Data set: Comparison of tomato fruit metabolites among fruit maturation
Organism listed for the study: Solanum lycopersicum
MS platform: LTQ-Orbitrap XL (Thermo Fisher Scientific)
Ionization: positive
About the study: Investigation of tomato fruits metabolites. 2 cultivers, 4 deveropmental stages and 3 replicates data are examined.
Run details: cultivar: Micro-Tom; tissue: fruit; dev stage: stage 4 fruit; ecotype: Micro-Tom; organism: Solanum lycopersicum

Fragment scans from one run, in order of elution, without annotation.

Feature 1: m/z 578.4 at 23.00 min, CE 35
(560.0, 9); (561.1, 13); (578.2, 999)

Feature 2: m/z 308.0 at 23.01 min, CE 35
(265.6, 19); (307.7, 999)

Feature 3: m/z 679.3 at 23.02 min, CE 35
(464.0, 43); (507.7, 71); (521.9, 221); (628.8, 56); (642.9, 112); (646.9, 999); (660.9, 48)

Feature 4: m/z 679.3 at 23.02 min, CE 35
(508.9, 55); (522.1, 66); (523.0, 158); (629.9, 49); (643.9, 95); (647.9, 999); (661.9, 48)

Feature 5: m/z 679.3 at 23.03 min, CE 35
(509.9, 43); (523.1, 85); (524.0, 122); (630.9, 57); (644.9, 94); (648.9, 999); (662.9, 53)

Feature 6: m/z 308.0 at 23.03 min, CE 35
(265.6, 14); (266.8, 1); (272.1, 1); (272.9, 1); (279.7, 2); (289.9, 7); (290.9, 3); (307.6, 999)

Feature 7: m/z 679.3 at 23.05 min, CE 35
(463.9, 49); (507.9, 57); (521.8, 220); (629.0, 57); (642.9, 108); (646.9, 999); (660.8, 50)

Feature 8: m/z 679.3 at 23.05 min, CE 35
(508.8, 60); (522.0, 50); (522.9, 158); (629.9, 56); (644.1, 85); (647.9, 999); (661.8, 48)

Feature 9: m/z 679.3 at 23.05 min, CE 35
(509.8, 42); (522.9, 67); (524.0, 134); (630.9, 56); (644.8, 93); (648.9, 999); (662.9, 42)

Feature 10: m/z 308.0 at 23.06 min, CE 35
(265.6, 18); (272.9, 1); (279.8, 1); (289.7, 6); (290.7, 4); (307.6, 999)

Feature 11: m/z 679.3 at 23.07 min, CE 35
(464.0, 46); (507.8, 79); (521.9, 232); (628.9, 65); (642.8, 101); (646.9, 999); (660.9, 49)

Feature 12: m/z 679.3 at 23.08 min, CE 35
(508.9, 51); (522.2, 74); (522.9, 156); (629.9, 52); (643.9, 100); (647.9, 999); (661.9, 46)

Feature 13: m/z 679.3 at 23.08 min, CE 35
(509.9, 59); (523.1, 86); (523.9, 158); (630.9, 67); (644.9, 123); (648.4, 210); (649.0, 999); (663.0, 45)

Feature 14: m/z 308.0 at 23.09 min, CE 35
(265.6, 19); (307.7, 999)

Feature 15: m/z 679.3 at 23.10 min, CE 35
(463.9, 42); (507.8, 66); (521.8, 213); (629.0, 53); (642.9, 87); (646.9, 999)

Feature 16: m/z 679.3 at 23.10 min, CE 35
(508.8, 60); (521.9, 47); (522.9, 184); (629.9, 55); (643.9, 99); (647.9, 999); (661.8, 50)

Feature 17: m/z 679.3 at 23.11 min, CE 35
(509.9, 52); (523.1, 84); (523.9, 127); (630.9, 54); (644.9, 88); (648.9, 999); (662.9, 48)

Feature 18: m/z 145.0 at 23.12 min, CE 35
(108.9, 1); (144.7, 999)

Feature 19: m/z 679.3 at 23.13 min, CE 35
(464.1, 44); (507.8, 72); (521.9, 220); (628.9, 60); (642.9, 101); (646.9, 999); (660.8, 47)

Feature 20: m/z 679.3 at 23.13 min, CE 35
(508.9, 60); (522.0, 69); (522.9, 182); (630.0, 57); (643.9, 105); (647.2, 114); (647.9, 999); (661.9, 55)

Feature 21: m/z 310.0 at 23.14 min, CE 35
(263.8, 1); (267.7, 23); (291.8, 6); (292.8, 2); (309.6, 999)

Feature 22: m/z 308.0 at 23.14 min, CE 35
(225.0, 1); (247.9, 1); (248.9, 2); (265.6, 16); (287.3, 1); (289.7, 4); (290.7, 3); (307.7, 999)

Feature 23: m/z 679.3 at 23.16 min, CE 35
(507.8, 72); (521.9, 214); (629.0, 51); (642.9, 94); (646.9, 999); (660.9, 42)

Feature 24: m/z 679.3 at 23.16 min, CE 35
(508.9, 69); (522.0, 59); (522.9, 181); (630.0, 53); (643.9, 105); (647.3, 131); (647.9, 999); (661.9, 67)

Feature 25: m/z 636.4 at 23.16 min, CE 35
(576.1, 999); (577.1, 81); (636.1, 201)

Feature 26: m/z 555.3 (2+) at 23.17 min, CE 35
(294.7, 142); (324.6, 48); (456.5, 195); (474.0, 131); (636.1, 999)

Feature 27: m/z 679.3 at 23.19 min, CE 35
(464.0, 43); (507.7, 75); (521.9, 223); (619.0, 41); (628.9, 55); (642.8, 96); (646.9, 999); (660.9, 48)

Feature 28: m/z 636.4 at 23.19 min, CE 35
(576.1, 999); (577.1, 109); (636.1, 235)

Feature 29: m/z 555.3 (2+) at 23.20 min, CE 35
(294.7, 146); (324.7, 51); (456.4, 258); (464.7, 50); (474.1, 115); (636.0, 999); (637.1, 132)

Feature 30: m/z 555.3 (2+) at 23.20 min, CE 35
(294.7, 144); (324.6, 58); (456.4, 226); (464.9, 64); (474.0, 111); (636.1, 999); (637.1, 318)

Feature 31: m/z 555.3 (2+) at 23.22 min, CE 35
(294.6, 149); (324.6, 48); (455.8, 66); (456.5, 187); (464.6, 47); (474.0, 123); (636.1, 999); (637.1, 351)

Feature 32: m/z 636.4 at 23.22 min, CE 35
(576.1, 999); (577.1, 57); (636.1, 203)

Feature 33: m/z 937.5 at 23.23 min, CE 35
(415.0, 83); (432.8, 171); (450.8, 239); (576.6, 84); (594.7, 223); (612.1, 162); (612.7, 796); (756.1, 47); (756.7, 161); (774.0, 233); (774.7, 999); (918.6, 78)

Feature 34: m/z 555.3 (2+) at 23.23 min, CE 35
(294.6, 162); (324.6, 43); (456.5, 242); (465.0, 73); (474.0, 122); (636.1, 999); (637.1, 355)

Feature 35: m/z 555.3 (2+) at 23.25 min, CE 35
(294.7, 148); (324.7, 50); (456.4, 239); (464.9, 66); (474.1, 135); (636.1, 999); (637.1, 186)

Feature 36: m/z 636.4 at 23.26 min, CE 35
(576.1, 999); (577.1, 82); (636.1, 226)

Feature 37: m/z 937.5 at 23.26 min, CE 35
(415.0, 94); (432.8, 163); (450.3, 61); (451.0, 157); (576.7, 79); (594.1, 58); (594.7, 153); (612.1, 164); (612.7, 734); (756.6, 180); (774.0, 233); (774.7, 999); (918.8, 59)

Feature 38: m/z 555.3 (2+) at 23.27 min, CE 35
(294.7, 133); (324.7, 43); (455.8, 57); (456.5, 199); (465.0, 40); (474.0, 117); (545.8, 40); (636.1, 999); (637.1, 189)

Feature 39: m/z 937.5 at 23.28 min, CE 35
(414.9, 75); (432.8, 148); (450.8, 165); (576.7, 51); (594.1, 47); (594.8, 163); (612.0, 80); (612.7, 664); (756.6, 137); (773.6, 71); (774.6, 999); (918.7, 72)

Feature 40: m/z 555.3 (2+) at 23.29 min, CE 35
(294.7, 145); (324.6, 48); (455.8, 58); (456.5, 187); (464.8, 66); (474.0, 124); (636.0, 999)

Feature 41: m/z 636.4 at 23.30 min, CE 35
(576.1, 999); (577.1, 94); (636.1, 240)

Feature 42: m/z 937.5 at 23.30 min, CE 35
(414.9, 49); (433.6, 74); (450.7, 118); (451.7, 84); (594.9, 86); (595.7, 105); (612.7, 285); (613.6, 559); (756.9, 69); (757.6, 130); (774.3, 62); (775.6, 999); (919.6, 95)

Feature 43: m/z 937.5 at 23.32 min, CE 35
(414.9, 92); (432.8, 173); (450.7, 281); (576.2, 46); (576.9, 42); (594.7, 214); (612.1, 183); (612.7, 809); (756.1, 60); (756.7, 177); (774.1, 375); (774.8, 999); (918.2, 42); (918.8, 75)

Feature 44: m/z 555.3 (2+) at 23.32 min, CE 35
(294.7, 155); (324.6, 47); (456.4, 213); (465.0, 41); (474.0, 148); (548.6, 42); (636.1, 999)

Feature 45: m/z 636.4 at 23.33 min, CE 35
(576.1, 999); (577.1, 87); (636.1, 231)

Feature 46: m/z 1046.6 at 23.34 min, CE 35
(914.2, 7); (915.4, 6); (1028.3, 80); (1029.3, 94); (1046.3, 999)

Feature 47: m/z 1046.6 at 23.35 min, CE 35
(914.2, 6); (915.3, 6); (1028.3, 75); (1029.3, 103); (1046.3, 999)

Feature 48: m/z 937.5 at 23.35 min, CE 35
(415.0, 95); (433.0, 141); (450.9, 188); (576.8, 59); (594.5, 238); (611.9, 166); (612.8, 878); (756.3, 125); (756.9, 68); (774.2, 431); (774.9, 999); (918.7, 119)

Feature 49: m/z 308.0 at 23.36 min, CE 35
(243.9, 1); (262.0, 1); (265.6, 17); (272.7, 2); (279.8, 3); (289.8, 4); (290.9, 4); (307.7, 999)

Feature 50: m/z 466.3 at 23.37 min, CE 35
(136.8, 78); (162.7, 57); (216.7, 53); (240.8, 51); (258.6, 272); (276.7, 103); (294.6, 999); (312.7, 42); (316.8, 148); (329.7, 168)

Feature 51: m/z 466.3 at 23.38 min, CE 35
(136.8, 62); (162.6, 50); (216.6, 51); (240.8, 69); (258.8, 256); (276.7, 89); (294.6, 999); (312.8, 42); (316.9, 123); (329.7, 184)

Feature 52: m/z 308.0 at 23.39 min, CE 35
(265.6, 14); (307.7, 999)

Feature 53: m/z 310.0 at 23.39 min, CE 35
(267.7, 18); (291.9, 6); (309.7, 999)

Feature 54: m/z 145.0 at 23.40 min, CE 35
(96.9, 1); (144.8, 999)

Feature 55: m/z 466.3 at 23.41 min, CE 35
(136.8, 75); (162.7, 46); (216.7, 43); (240.8, 55); (258.7, 286); (276.8, 87); (294.6, 999); (312.5, 63); (316.7, 152); (329.7, 149)

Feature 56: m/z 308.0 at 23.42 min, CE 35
(265.6, 15); (289.9, 8); (307.7, 999)

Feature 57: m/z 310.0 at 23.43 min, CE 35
(251.8, 1); (267.7, 19); (273.9, 1); (281.8, 3); (290.9, 1); (291.8, 10); (292.7, 1); (309.6, 999)

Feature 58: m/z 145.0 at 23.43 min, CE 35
(144.8, 999)

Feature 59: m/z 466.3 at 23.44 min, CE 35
(136.8, 84); (162.8, 60); (216.7, 65); (240.8, 44); (258.6, 335); (276.8, 106); (294.2, 174); (294.8, 999); (312.7, 46); (316.9, 177); (329.8, 223)

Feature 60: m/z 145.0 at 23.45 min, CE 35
(96.9, 1); (135.0, 1); (144.7, 999)

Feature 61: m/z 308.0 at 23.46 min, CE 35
(265.7, 19); (307.7, 999)

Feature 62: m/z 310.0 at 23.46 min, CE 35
(267.6, 18); (291.8, 7); (309.7, 999)

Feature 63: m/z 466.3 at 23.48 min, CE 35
(136.8, 76); (162.7, 41); (216.7, 58); (240.6, 72); (258.7, 314); (276.6, 112); (294.6, 999); (316.9, 132); (329.8, 186)

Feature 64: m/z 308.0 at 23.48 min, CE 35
(265.6, 19); (289.8, 6); (290.7, 4); (307.7, 999)

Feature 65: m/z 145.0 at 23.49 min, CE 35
(108.9, 1); (144.7, 999)

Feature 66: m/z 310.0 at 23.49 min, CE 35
(267.7, 18); (291.8, 8); (309.7, 999)

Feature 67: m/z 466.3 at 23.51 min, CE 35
(136.8, 71); (162.7, 43); (216.7, 54); (240.6, 56); (258.6, 251); (276.6, 91); (294.6, 999); (312.6, 49); (316.8, 123); (329.8, 174)

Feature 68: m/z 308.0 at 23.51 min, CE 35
(265.7, 17); (289.9, 7); (307.7, 999)

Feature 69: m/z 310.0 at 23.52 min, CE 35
(267.6, 19); (268.8, 1); (281.8, 2); (291.8, 8); (292.8, 3); (309.7, 999)

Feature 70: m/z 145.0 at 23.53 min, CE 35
(144.8, 999)

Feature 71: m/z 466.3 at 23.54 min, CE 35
(136.8, 72); (216.7, 41); (240.8, 48); (258.6, 288); (276.6, 106); (294.6, 999); (316.9, 153); (329.7, 174)

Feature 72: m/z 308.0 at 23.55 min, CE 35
(265.6, 15); (307.7, 999)

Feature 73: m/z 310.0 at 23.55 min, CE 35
(267.6, 13); (291.8, 9); (309.7, 999)

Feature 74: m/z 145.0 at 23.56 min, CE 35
(144.8, 999)
